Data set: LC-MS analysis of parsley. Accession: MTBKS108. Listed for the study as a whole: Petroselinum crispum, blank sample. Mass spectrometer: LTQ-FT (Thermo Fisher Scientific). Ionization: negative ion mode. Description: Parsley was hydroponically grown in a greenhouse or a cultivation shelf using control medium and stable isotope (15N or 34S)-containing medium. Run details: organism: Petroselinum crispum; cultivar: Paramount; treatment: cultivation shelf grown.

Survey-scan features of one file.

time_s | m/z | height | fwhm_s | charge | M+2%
771 | 719.2020 | 9.3e4 | 15 | 1 | 33
771 | 819.2626 | 6.6e4 | 8 | - | -
771 | 1430.4573 | 5.8e4 | 6 | - | -
771 | 1074.3278 | 5.5e4 | 6 | 1 | -
771 | 690.9289 | 3.5e4 | 15 | - | -
771 | 614.1554 | 3.1e4 | 15 | - | -
771 | 535.1517 | 2.5e4 | 22 | - | -
771 | 1381.8208 | 2.4e4 | 13 | - | -
771 | 903.7682 | 2.2e4 | 8 | - | -
773 | 404.0953 | 5.4e4 | 15 | - | -
773 | 614.1647 | 3.7e4 | 13 | - | -
773 | 1105.4686 | 2.6e4 | 18 | - | -
775 | 1027.3491 | 4.4e4 | 22 | - | -
777 | 431.1045 | 6.2e4 | 34 | - | -
777 | 729.2034 | 3.8e4 | 23 | - | -
777 | 387.1081 | 3.0e4 | 15 | - | -
777 | 404.1138 | 2.5e4 | 19 | 1 | -
777 | 552.7332 | 2.3e4 | 24 | - | -
779 | 685.2308 | 5.8e4 | 22 | 1 | -
779 | 1381.8636 | 2.9e4 | 15 | - | -
781 | 1367.4630 | 8.2e4 | 22 | - | -
781 | 377.0858 | 3.8e4 | 32 | - | -
782 | 404.0962 | 5.7e4 | 13 | 1 | -
782 | 729.1913 | 2.8e4 | 18 | 1 | -
782 | 683.2094 | 2.3e4 | 18 | - | -
784 | 503.1256 | 2.2e4 | 17 | - | -
786 | 727.2145 | 4.6e4 | 25 | 1 | -
786 | 505.1413 | 3.5e4 | 20 | - | -
786 | 145.8490 | 3.0e4 | 18 | - | -
786 | 1241.9031 | 2.2e4 | 23 | - | -
786 | 426.1254 | 2.2e4 | 15 | - | -
788 | 207.0511 | 5.0e4 | 37 | - | -
788 | 533.1363 | 4.6e4 | 17 | 1 | -
788 | 1368.4660 | 4.4e4 | 22 | - | -
790 | 227.0772 | 3.2e4 | 15 | - | -
791 | 1070.8436 | 4.1e4 | 10 | - | -
791 | 813.1921 | 2.6e4 | 8 | - | -
793 | 690.9390 | 4.5e4 | 16 | - | -
793 | 773.2206 | 2.5e4 | 11 | - | -
795 | 903.2668 | 5.2e4 | 16 | 2 | -
795 | 1245.3897 | 4.1e4 | 13 | 2 | -
795 | 225.0617 | 3.7e4 | 34 | - | -
795 | 227.0773 | 3.6e4 | 29 | - | -
795 | 1233.4034 | 3.0e4 | 13 | 1 | -
795 | 720.2053 | 2.4e4 | 13 | - | -
795 | 976.2421 | 2.2e4 | 8 | - | -
796 | 1074.3281 | 6.9e4 | 13 | 2 | -
796 | 566.1578 | 6.4e4 | 11 | - | -
796 | 207.0512 | 4.3e4 | 11 | - | -
796 | 614.1827 | 4.3e4 | 25 | - | -
796 | 634.1245 | 4.0e4 | 9 | - | -
796 | 908.2751 | 2.7e4 | 9 | - | -
798 | 533.1566 | 6.4e4 | 19 | 1 | -
798 | 552.7433 | 4.2e4 | 13 | - | -
798 | 893.3013 | 3.1e4 | 9 | - | -
798 | 565.1623 | 2.9e4 | 22 | - | -
798 | 711.2202 | 2.8e4 | 11 | - | -
798 | 617.1339 | 2.5e4 | 13 | - | -
798 | 533.1382 | 2.4e4 | 18 | 1 | -
798 | 1053.3395 | 2.4e4 | 7 | - | -
798 | 533.1451 | 2.2e4 | 18 | - | -
799 | 399.1145 | 6.4e4 | 18 | - | -
799 | 1123.3209 | 4.5e4 | 23 | 1 | -
799 | 106.6360 | 4.0e4 | 9 | - | -
801 | 673.2268 | 5.5e4 | 51 | - | -
801 | 1199.3979 | 3.9e4 | 7 | - | -
801 | 1381.8257 | 3.2e4 | 9 | - | -
801 | 779.1864 | 3.2e4 | 13 | - | -
801 | 1105.4731 | 3.1e4 | 9 | - | -
801 | 713.2362 | 2.5e4 | 13 | - | -
802 | 531.1570 | 8.7e4 | 22 | 1 | 56
802 | 401.1301 | 6.8e4 | 15 | - | -
802 | 533.1850 | 6.5e4 | 20 | - | -
802 | 614.1633 | 5.4e4 | 29 | - | -
802 | 383.1072 | 4.2e4 | 16 | - | -
802 | 552.7507 | 3.9e4 | 54 | - | -
802 | 237.0616 | 3.4e4 | 13 | - | -
802 | 391.1053 | 3.0e4 | 12 | - | -
802 | 921.2344 | 2.6e4 | 9 | - | -
802 | 502.5031 | 2.4e4 | 8 | - | -
802 | 383.1041 | 2.3e4 | 13 | - | -
802 | 561.6375 | 2.2e4 | 51 | - | -
803 | 254.0519 | 9.0e4 | 21 | - | -
803 | 925.2451 | 6.3e4 | 11 | 1 | -
803 | 1127.6505 | 5.5e4 | 51 | - | -
803 | 517.3487 | 3.5e4 | 53 | - | -
803 | 1354.0181 | 3.4e4 | 29 | - | -
803 | 289.0330 | 3.3e4 | 16 | - | -
803 | 1348.9403 | 3.3e4 | 47 | - | -
803 | 562.0760 | 3.1e4 | 51 | - | -
803 | 552.7353 | 3.0e4 | 13 | - | -
803 | 1343.9041 | 3.0e4 | 49 | - | -
803 | 450.5070 | 2.7e4 | 49 | - | -
803 | 533.1921 | 2.6e4 | 24 | - | -
803 | 518.7157 | 2.4e4 | 44 | - | -
803 | 383.1312 | 2.4e4 | 14 | - | -
803 | 765.1877 | 2.3e4 | 17 | - | -
803 | 368.5062 | 2.3e4 | 44 | - | -
803 | 518.0935 | 2.3e4 | 49 | - | -
803 | 1447.4289 | 2.2e4 | 8 | - | -
